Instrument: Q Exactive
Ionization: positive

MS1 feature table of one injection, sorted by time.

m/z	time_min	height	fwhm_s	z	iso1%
92.071	10.52	4.4e5	15	-	-
349.054	10.52	1.2e5	13	-	-
465.065	10.52	7.2e4	24	-	-
172.153	10.52	6.9e4	505	-	-
236.998	10.52	5.2e4	24	-	-
276.083	10.52	4.8e4	18	-	-
277.066	10.52	4.3e4	16	-	-
155.082	10.52	4.2e4	20	-	-
492.008	10.52	4.1e4	20	-	-
187.071	10.55	1.4e5	16	-	-
204.050	10.55	8.6e4	17	-	-
174.998	10.55	7.4e4	27	-	-
70.064	10.55	5.9e4	15	-	-
221.077	10.57	3.8e5	18	-	-
262.103	10.57	3.4e5	28	-	-
232.140	10.57	2.7e5	18	-	-
243.058	10.57	4.1e4	8	-	-
209.003	10.60	7.4e4	12	-	-
146.165	10.62	1.4e5	20	-	-
367.093	10.62	1.3e5	36	-	-
88.112	10.62	1.2e5	108	-	-
167.082	10.62	4.6e4	15	-	-
319.160	10.65	1.1e5	11	-	-
176.139	10.65	9.9e4	30	-	-
204.134	10.65	8.7e4	21	-	-
264.121	10.65	5.6e4	12	-	-
270.148	10.67	3.2e5	35	1	11
70.065	10.67	9.4e4	11	-	-
333.066	10.67	6.0e4	14	-	-
157.080	10.67	4.6e4	29	-	-
199.108	10.67	4.5e4	9	-	-
290.145	10.70	2.4e5	11	-	-
314.108	10.70	7.2e4	15	-	-
243.026	10.70	5.8e4	18	-	-
164.055	10.70	5.1e4	21	-	-
263.136	10.70	4.9e4	9	-	-
164.085	10.70	4.3e4	26	-	-
301.052	10.70	4.3e4	21	-	-
404.060	10.70	4.2e4	17	-	-
307.026	10.70	4.2e4	11	-	-
307.065	10.70	4.2e4	15	-	-
537.166	10.70	4.0e4	195	-	-
231.011	10.72	3.5e5	21	-	-
234.077	10.72	2.4e5	26	-	-
333.086	10.72	1.6e5	45	-	-
391.101	10.72	9.3e4	11	-	-
98.984	10.72	9.2e4	26	-	-
244.066	10.72	9.2e4	14	-	-
178.071	10.72	5.3e4	108	-	-
232.043	10.75	4.5e5	17	-	-
248.087	10.75	2.5e5	15	-	-
357.055	10.75	1.4e5	14	-	-
262.139	10.75	1.2e5	17	-	-
387.070	10.75	1.1e5	14	-	-
281.029	10.75	1.1e5	12	-	-
338.076	10.75	7.7e4	12	-	-
482.996	10.75	6.2e4	17	-	-
283.019	10.75	5.9e4	17	-	-
246.001	10.75	5.5e4	24	-	-
317.047	10.75	4.4e4	14	-	-
244.079	10.77	4.7e5	11	1	10
230.027	10.77	1.8e5	17	-	-
260.197	10.77	1.4e5	17	-	-
214.032	10.77	1.4e5	18	-	-
304.161	10.77	1.2e5	15	-	-
500.023	10.77	9.3e4	15	-	-
285.093	10.77	8.6e4	15	-	-
386.146	10.77	6.1e4	9	-	-
311.094	10.77	5.2e4	42	-	-
342.043	10.77	4.1e4	11	-	-
339.096	10.80	7.5e4	9	-	-
198.097	10.80	7.1e4	17	-	-
301.016	10.80	5.7e4	11	-	-
398.993	10.80	5.5e4	11	-	-
382.114	10.80	5.2e4	15	-	-
289.053	10.80	4.7e4	48	-	-
247.042	10.82	1.7e5	12	-	-
355.027	10.82	9.4e4	14	-	-
306.074	10.82	8.2e4	12	-	-
321.092	10.82	6.4e4	48	-	-
261.120	10.82	4.5e4	17	-	-
347.058	10.85	1.5e5	21	-	-
281.102	10.85	1.1e5	11	-	-
184.140	10.85	8.8e4	51	-	-
142.948	10.85	7.4e4	17	-	-
504.965	10.85	4.3e4	15	-	-
427.104	10.85	4.3e4	11	-	-
823.761	10.88	1.9e5	21	-	-
418.058	10.88	1.2e5	12	-	-
278.098	10.88	8.1e4	12	-	-
988.513	10.88	7.0e4	31	-	-
987.912	10.88	5.9e4	12	-	-
150.998	10.88	4.7e4	14	-	-
222.982	10.88	4.0e4	12	-	-
489.085	10.90	1.5e5	21	1	20
389.130	10.90	7.2e4	15	-	-
905.644	10.90	5.5e4	17	-	-
447.067	10.90	4.7e4	9	-	-
276.155	10.90	4.7e4	17	-	-
725.925	10.93	7.7e4	15	-	-
